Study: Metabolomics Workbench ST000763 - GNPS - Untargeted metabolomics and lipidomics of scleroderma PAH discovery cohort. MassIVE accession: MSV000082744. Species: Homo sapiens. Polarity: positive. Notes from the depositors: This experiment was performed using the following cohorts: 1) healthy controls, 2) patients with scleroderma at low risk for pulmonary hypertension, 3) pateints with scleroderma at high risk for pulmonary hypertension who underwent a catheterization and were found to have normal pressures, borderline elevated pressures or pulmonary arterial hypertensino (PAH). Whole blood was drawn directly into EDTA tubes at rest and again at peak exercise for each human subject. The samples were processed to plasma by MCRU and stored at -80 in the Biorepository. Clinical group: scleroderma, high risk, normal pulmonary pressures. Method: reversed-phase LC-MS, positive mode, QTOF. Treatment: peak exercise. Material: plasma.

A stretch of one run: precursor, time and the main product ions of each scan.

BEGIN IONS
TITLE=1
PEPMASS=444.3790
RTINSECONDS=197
59.063 393
100.112 43
165.090 15
185.118 22
299.169 17
310.213 27
315.174 14
323.220 24
323.233 16
324.228 93
361.154 16
381.381 17
384.249 17
399.252 61
399.271 27
427.301 57
427.382 33
444.379 999
END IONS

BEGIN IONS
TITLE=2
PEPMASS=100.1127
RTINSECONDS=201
53.042 46
55.058 999
83.088 652
100.114 523
END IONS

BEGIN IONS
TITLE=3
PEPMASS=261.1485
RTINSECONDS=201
98.976 999
99.980 202
139.995 110
140.003 259
140.990 74
141.008 335
142.085 74
158.997 222
159.035 117
160.003 428
160.033 275
177.076 28
200.062 29
201.067 161
220.052 31
220.112 31
261.148 100
END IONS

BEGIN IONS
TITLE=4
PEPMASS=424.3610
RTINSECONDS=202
88.111 99
89.060 71
100.113 91
127.088 34
133.089 87
208.173 131
210.161 87
223.100 68
239.146 460
323.221 602
323.238 190
325.181 136
325.284 999
364.212 216
364.235 86
407.295 122
407.339 422
424.363 586
END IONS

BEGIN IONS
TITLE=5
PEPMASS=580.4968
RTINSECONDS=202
88.114 73
100.114 266
119.084 43
151.145 12
184.071 53
445.360 41
463.423 84
524.356 67
527.465 45
545.449 137
545.490 114
562.492 232
562.510 46
580.499 999
END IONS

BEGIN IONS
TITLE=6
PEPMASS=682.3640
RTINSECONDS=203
59.065 16
119.084 15
133.064 9
353.185 17
411.179 10
441.184 9
531.268 7
531.288 16
545.249 11
581.287 6
620.208 5
637.337 211
665.333 68
680.179 11
682.363 999
END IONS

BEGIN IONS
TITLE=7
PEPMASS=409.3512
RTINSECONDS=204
71.091 42
88.113 27
100.115 26
101.108 23
113.133 29
121.029 21
149.023 547
150.026 242
167.030 71
168.036 20
279.161 45
280.167 47
309.155 27
349.229 29
349.247 99
391.354 23
392.287 437
409.351 999
END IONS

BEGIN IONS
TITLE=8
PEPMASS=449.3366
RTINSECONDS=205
59.063 659
84.079 24
283.133 22
366.222 51
405.253 18
414.337 122
432.331 28
449.337 999
END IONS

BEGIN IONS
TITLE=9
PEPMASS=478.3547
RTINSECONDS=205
70.065 30
88.077 372
88.113 999
297.122 26
391.278 24
395.180 27
418.284 24
END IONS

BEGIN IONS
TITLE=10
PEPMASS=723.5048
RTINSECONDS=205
59.064 133
100.113 999
192.151 120
617.450 322
619.293 108
641.470 438
663.216 334
663.463 334
687.381 113
END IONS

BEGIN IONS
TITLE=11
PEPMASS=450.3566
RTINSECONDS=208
59.062 999
60.066 118
60.088 59
88.111 215
100.113 293
135.122 89
149.026 93
167.034 99
244.992 120
331.268 139
349.241 595
351.197 429
367.234 49
390.004 50
397.313 152
409.348 155
415.360 623
433.365 545
END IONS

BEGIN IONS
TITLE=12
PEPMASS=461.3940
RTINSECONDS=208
59.062 175
59.067 204
84.082 52
100.113 38
193.081 53
205.118 163
378.237 74
401.198 304
416.214 310
420.238 156
425.334 313
425.359 78
443.350 999
443.381 240
END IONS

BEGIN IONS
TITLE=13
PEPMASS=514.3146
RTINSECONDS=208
83.084 19
100.114 115
119.085 62
135.078 8
317.317 9
415.206 135
417.374 21
497.308 23
514.315 999
END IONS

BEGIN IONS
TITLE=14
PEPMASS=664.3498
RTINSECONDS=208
83.086 10
100.113 116
165.086 18
165.099 11
236.066 17
544.248 6
560.303 13
604.326 34
664.353 999
END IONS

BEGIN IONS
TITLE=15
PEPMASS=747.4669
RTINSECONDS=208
133.090 48
177.084 97
178.097 216
184.073 63
219.174 46
276.100 215
400.141 83
438.197 43
506.195 897
562.255 746
618.301 601
618.328 999
674.353 81
674.381 465
687.353 81
730.396 84
730.437 632
730.489 84
END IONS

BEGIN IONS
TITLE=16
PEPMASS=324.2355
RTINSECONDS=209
88.118 45
98.976 36
112.077 146
123.120 64
146.062 118
181.056 182
199.108 41
201.048 41
223.105 252
241.112 34
241.155 154
241.176 34
279.094 379
282.135 61
282.184 140
289.209 37
307.165 101
324.237 999
END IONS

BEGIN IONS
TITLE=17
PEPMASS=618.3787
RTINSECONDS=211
88.078 206
88.114 760
119.086 231
133.070 42
235.141 34
263.129 74
307.119 39
397.202 239
411.183 37
477.357 84
531.273 999
531.335 38
577.191 172
601.473 54
END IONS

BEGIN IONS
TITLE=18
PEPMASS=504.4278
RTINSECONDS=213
59.063 37
164.083 28
165.090 67
428.365 999
446.375 389
504.428 382
END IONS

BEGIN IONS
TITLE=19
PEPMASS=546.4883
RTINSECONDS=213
55.056 13
83.085 19
100.113 470
323.224 11
428.362 66
429.367 251
446.368 31
447.383 119
512.341 10
512.359 18
529.383 17
529.440 36
546.484 999
END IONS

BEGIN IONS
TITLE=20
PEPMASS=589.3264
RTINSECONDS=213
59.062 128
119.086 13
319.194 18
385.338 20
442.322 14
529.166 32
529.333 53
554.234 8
589.326 999
END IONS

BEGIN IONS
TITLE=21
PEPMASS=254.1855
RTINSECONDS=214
59.066 265
91.056 394
100.114 999
111.050 290
115.075 295
125.036 231
125.075 231
125.109 347
127.088 815
153.027 383
163.074 264
167.147 356
171.074 360
195.110 433
212.103 902
212.141 551
213.058 603
254.183 988
END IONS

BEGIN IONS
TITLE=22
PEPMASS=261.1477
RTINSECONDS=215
98.975 999
99.980 331
140.002 350
141.008 759
158.995 606
159.035 102
160.000 252
160.037 207
200.020 141
201.058 47
219.055 49
219.081 98
220.087 98
END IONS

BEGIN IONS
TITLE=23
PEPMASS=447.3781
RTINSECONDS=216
59.064 23
165.089 186
166.092 20
181.022 92
313.258 13
348.328 71
381.289 30
384.359 60
387.179 60
387.307 150
402.376 77
429.367 594
447.379 999
END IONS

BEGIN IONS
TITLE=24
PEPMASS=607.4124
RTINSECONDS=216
165.090 814
429.370 234
503.234 23
561.262 32
607.412 999
END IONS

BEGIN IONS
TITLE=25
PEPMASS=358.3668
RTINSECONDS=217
88.075 22
88.115 27
91.054 14
100.112 36
102.092 21
149.025 19
152.064 23
165.071 19
167.083 15
256.965 105
265.054 51
298.309 175
313.143 26
313.331 29
340.365 30
341.093 672
341.247 21
358.368 999
END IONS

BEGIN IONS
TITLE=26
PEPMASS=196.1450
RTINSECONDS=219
54.939 32
54.946 32
69.965 108
71.940 24
112.052 137
113.951 999
113.990 61
131.969 50
151.923 35
154.092 340
154.978 690
196.143 151
196.148 206
END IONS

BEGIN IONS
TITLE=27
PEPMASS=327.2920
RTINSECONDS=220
83.088 182
88.117 222
98.984 999
100.113 302
151.063 145
152.060 223
153.069 238
168.057 306
169.064 231
174.991 680
215.026 525
233.036 293
239.245 206
251.001 555
251.043 187
309.278 611
309.296 182
327.288 745
END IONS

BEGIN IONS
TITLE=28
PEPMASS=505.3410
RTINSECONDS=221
59.064 191
145.106 18
447.384 205
469.360 66
505.340 999
END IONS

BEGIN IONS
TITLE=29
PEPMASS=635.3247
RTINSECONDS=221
163.110 26
215.144 11
219.178 66
223.059 6
241.198 18
271.207 24
279.119 19
297.138 5
335.183 15
361.094 40
411.078 8
467.139 113
523.199 200
579.263 185
633.273 8
635.326 999
END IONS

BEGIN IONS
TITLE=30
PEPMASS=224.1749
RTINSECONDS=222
54.041 48
84.081 268
93.074 63
122.070 143
123.049 234
140.044 77
140.082 230
164.116 249
165.052 167
165.070 125
182.091 175
182.127 481
207.101 233
224.172 999
END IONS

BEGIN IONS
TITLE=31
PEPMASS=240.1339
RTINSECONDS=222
84.079 19
85.040 229
97.074 31
106.037 11
114.029 22
127.086 469
149.023 64
180.979 127
195.127 110
198.084 118
198.114 44
240.136 999
END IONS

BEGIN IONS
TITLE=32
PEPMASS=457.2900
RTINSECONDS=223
88.113 120
289.098 290
323.226 249
337.226 117
345.155 297
345.175 40
397.304 424
401.220 999
END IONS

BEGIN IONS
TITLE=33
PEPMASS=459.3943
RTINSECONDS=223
59.063 672
59.073 396
69.055 107
88.079 363
88.113 242
89.116 365
217.114 569
376.241 999
END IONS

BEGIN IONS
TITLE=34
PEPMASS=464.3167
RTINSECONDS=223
74.097 753
88.080 24
165.084 97
165.093 65
423.320 259
429.375 208
431.116 104
447.122 160
447.284 999
447.298 205
447.386 319
464.315 643
END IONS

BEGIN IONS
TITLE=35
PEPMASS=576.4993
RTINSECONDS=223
100.113 32
119.089 22
173.133 34
209.155 34
217.122 26
261.223 26
277.214 37
279.231 387
435.357 31
447.344 42
475.379 27
523.463 26
531.271 29
541.456 119
559.472 999
576.494 581
END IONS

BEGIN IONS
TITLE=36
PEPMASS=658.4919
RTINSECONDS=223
100.113 60
133.068 12
177.089 168
319.205 9
459.252 28
459.270 34
473.255 23
559.325 19
559.343 6
598.298 19
598.404 32
598.424 81
598.445 19
599.348 6
640.411 7
641.413 27
641.484 13
658.488 999
END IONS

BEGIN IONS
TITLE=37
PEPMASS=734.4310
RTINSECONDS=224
100.113 33
184.070 22
219.174 6
335.175 7
391.283 7
467.145 8
523.178 7
523.201 7
579.246 20
579.268 36
614.188 8
616.172 100
635.327 170
674.227 21
674.253 16
717.443 25
734.429 999
END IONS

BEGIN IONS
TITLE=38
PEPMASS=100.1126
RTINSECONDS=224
53.041 42
55.058 999
83.087 756
100.114 576
END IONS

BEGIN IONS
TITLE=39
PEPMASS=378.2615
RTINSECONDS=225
100.113 110
201.048 116
256.966 81
257.967 80
279.093 999
279.169 27
295.182 43
318.023 24
378.262 141
END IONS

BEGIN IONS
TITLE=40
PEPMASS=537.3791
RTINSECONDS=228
69.033 26
81.036 21
81.071 33
85.102 25
100.110 37
129.056 76
135.080 39
147.063 80
199.150 25
239.231 80
252.951 21
281.057 50
361.308 25
385.298 999
403.303 849
493.170 40
519.364 51
537.382 569
END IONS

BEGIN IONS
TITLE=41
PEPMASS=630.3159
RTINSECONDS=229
100.113 245
223.066 74
225.061 54
266.994 50
281.052 57
283.043 54
343.019 47
355.069 154
356.073 101
357.070 245
371.101 213
372.099 137
373.103 316
447.119 155
531.270 135
531.289 76
613.343 89
630.314 999
END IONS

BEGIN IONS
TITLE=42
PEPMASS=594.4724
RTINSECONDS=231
100.112 168
135.116 43
137.130 43
263.237 49
279.232 749
405.361 79
474.333 70
477.388 206
477.404 97
487.053 163
495.412 83
513.474 44
523.450 108
534.345 58
541.453 83
559.475 685
577.485 435
594.471 999
END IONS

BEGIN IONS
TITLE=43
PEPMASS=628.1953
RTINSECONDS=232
207.032 71
223.062 249
241.070 34
267.000 200
281.053 177
297.081 86
341.018 190
355.070 876
371.102 999
429.088 170
445.121 288
593.155 60
611.165 53
628.193 690
END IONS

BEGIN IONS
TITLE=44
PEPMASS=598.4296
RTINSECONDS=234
317.179 24
405.371 999
429.358 26
429.377 29
447.388 43
527.473 48
527.494 25
545.383 147
545.494 124
563.495 65
581.407 124
581.511 113
598.427 851
END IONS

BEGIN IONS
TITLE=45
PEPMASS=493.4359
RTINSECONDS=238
59.065 153
100.114 356
101.113 163
102.129 999
103.091 52
103.132 249
149.022 47
252.045 38
307.118 34
364.178 129
392.292 64
394.218 87
419.230 33
420.240 116
420.258 33
433.157 67
476.303 270
476.321 35
END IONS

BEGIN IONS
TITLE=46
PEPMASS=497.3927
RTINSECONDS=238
59.064 199
137.063 7
184.063 13
184.078 48
283.181 10
377.065 34
385.233 35
410.226 60
415.266 88
497.397 999
END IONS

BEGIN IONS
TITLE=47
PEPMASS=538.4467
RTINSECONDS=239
83.087 11
88.114 14
100.113 243
147.068 10
223.070 17
283.049 16
385.298 63
386.299 29
386.319 33
403.305 35
404.310 14
404.320 15
413.262 11
503.401 9
503.448 22
521.467 13
521.528 16
538.444 999
END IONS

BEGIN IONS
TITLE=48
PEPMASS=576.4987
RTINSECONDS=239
137.134 23
173.131 21
209.152 22
243.213 28
279.232 531
447.344 34
523.448 46
541.462 115
559.469 999
576.494 873
END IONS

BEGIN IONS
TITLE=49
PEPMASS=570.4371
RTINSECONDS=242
133.066 51
133.081 34
177.090 354
255.234 16
371.209 58
371.224 52
385.206 31
415.250 15
471.293 19
489.464 79
499.458 16
510.229 22
517.460 61
535.473 70
553.414 28
553.452 27
553.480 114
570.435 999
END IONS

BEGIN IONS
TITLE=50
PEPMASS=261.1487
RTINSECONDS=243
54.990 55
88.076 35
98.976 999
99.981 342
99.991 50
100.112 25
140.002 409
141.004 280
158.997 567
159.029 328
160.002 172
160.039 235
160.049 63
200.060 35
201.061 281
201.118 105
220.099 147
END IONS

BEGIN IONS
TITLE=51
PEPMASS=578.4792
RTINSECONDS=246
100.113 77
153.053 41
165.092 25
251.164 32
265.178 29
279.196 39
293.210 34
307.228 37
321.241 46
335.260 32
391.321 36
419.352 208
461.362 146
479.372 997
525.460 30
543.477 78
561.485 376
578.477 999
END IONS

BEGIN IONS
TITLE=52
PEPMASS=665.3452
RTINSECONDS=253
119.085 110
133.066 130
209.124 29
235.148 50
237.164 199
279.123 60
307.117 29
411.180 99
413.206 32
429.195 65
441.192 36
531.275 32
545.274 23
566.412 116
566.443 24
605.446 25
620.304 63
665.349 999
END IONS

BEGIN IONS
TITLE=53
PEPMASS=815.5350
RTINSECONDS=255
88.075 491
184.074 778
185.071 198
234.096 255
490.379 321
588.384 211
669.490 676
695.408 153
703.310 154
711.344 232
753.465 159
755.318 160
755.357 479
755.399 559
757.459 999
773.577 323
780.588 162
END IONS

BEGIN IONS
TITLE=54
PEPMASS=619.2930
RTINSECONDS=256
59.063 5
88.112 7
117.010 22
361.156 27
417.226 6
469.267 12
473.288 18
533.234 10
559.219 20
563.229 50
563.256 10
575.214 7
575.244 13
589.289 146
619.293 999
END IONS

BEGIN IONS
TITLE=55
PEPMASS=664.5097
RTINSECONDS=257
83.087 11
100.113 155
283.207 13
295.203 21
355.073 12
361.243 12
427.297 48
485.326 9
485.352 8
565.403 413
629.537 16
647.436 17
662.402 9
664.509 999
END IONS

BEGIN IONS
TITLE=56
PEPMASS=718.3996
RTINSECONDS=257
83.088 7
100.112 174
184.071 101
464.331 96
701.227 74
718.396 999
END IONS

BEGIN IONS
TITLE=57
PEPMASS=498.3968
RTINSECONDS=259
83.088 86
100.113 329
197.115 67
199.074 83
299.156 121
316.908 30
344.939 63
372.970 337
378.280 133
381.316 93
385.019 56
399.253 999
411.204 35
413.268 46
445.385 24
463.417 86
481.336 37
498.401 523
END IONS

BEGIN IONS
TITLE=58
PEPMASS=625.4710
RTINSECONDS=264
59.063 94
100.116 13
184.072 12
295.090 63
369.122 42
432.385 27
496.173 29
563.190 42
589.476 43
608.295 494
608.331 36
625.468 999
END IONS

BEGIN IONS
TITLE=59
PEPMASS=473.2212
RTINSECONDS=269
147.021 108
147.116 32
165.031 37
210.993 33
229.004 40
305.035 41
361.096 107
417.159 999
473.221 461
END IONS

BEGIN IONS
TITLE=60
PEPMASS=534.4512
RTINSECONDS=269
100.112 390
125.062 61
153.056 68
166.102 53
267.113 134
319.229 73
337.233 126
379.282 53
397.052 82
427.080 113
433.155 313
435.268 114
435.343 999
435.380 114
439.125 223
517.234 62
517.353 124
534.450 434
END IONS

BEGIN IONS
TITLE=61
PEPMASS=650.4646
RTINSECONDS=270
184.068 272
202.073 78
220.081 186
269.148 25
399.145 49
563.390 66
590.280 30
605.312 999
633.320 23
650.463 494
END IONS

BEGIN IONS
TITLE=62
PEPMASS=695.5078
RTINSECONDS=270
74.098 7
146.984 10
512.447 146
580.536 139
635.377 40
635.393 7
636.435 218
651.405 12
651.458 9
678.478 15
693.739 7
695.505 999
END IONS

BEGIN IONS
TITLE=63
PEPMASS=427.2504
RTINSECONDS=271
84.087 8
100.114 47
101.109 6
101.118 25
164.984 126
165.087 16
178.999 209
180.987 8
221.126 18
247.063 89
261.079 30
329.140 22
367.024 12
410.401 12
427.250 999
END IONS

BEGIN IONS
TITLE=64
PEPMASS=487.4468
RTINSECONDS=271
59.062 484
97.072 38
101.112 20
133.104 22
145.096 94
151.104 36
157.100 24
173.131 115
175.141 26
178.999 39
187.141 53
211.149 42
223.149 44
349.252 105
388.197 58
427.235 30
469.346 490
487.445 999
END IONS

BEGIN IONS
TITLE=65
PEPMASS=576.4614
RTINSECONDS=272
88.112 68
279.229 35
315.062 54
403.354 25
463.050 194
475.382 46
476.356 45
479.074 297
479.091 129
503.287 121
505.437 26
520.110 404
523.449 85
541.457 119
559.356 120
559.437 34
559.470 508
576.463 999
END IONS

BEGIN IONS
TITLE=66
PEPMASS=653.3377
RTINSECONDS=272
353.173 38
391.116 79
447.170 191
597.135 98
651.315 77
653.336 999
END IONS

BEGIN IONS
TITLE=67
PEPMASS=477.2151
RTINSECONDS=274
147.117 22
159.080 31
193.041 25
205.039 24
213.164 40
215.143 111
223.051 169
243.174 43
271.206 191
279.115 302
297.129 21
305.034 164
335.177 591
361.097 405
417.159 999
477.218 59
END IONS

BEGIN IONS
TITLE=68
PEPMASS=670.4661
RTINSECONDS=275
119.086 109
239.246 14
355.081 13
357.274 20
385.299 66
387.191 14
487.330 16
491.330 12
491.349 19
505.340 26
505.362 37
505.378 12
625.333 35
625.414 202
625.444 19
629.322 9
668.334 14
670.468 999
END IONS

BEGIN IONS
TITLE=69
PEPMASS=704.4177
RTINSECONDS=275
184.081 29
335.171 22
399.164 37
605.313 937
621.298 23
643.269 45
643.293 55
644.296 999
644.347 23
645.310 43
704.413 530
END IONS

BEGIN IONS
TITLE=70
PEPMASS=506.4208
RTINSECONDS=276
70.066 48
88.078 555
88.113 707
100.116 64
119.085 47
175.020 38
177.123 76
377.093 999
423.200 117
423.247 59
433.151 178
433.173 44
433.260 30
489.210 380
489.224 126
506.427 373
END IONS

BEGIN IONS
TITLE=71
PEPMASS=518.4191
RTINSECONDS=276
55.057 14
83.090 33
100.113 679
102.093 22
305.132 33
361.178 24
361.196 99
417.156 45
417.230 19
417.254 58
419.317 20
473.307 52
473.326 111
518.417 999
END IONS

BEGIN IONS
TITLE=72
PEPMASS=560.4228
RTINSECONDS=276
88.078 52
88.115 203
100.112 55
473.312 40
473.328 80
560.418 999
END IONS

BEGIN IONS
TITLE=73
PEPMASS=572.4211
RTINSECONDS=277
83.086 22
100.115 59
335.173 55
361.191 71
414.269 22
417.158 147
417.253 202
451.357 54
473.323 150
519.461 17
572.423 999
END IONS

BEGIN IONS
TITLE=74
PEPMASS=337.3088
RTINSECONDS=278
55.056 13
67.060 15
83.089 8
84.084 58
127.092 20
147.114 33
184.116 92
194.093 25
212.139 13
238.155 125
254.157 43
279.099 30
295.136 62
295.210 46
337.309 999
END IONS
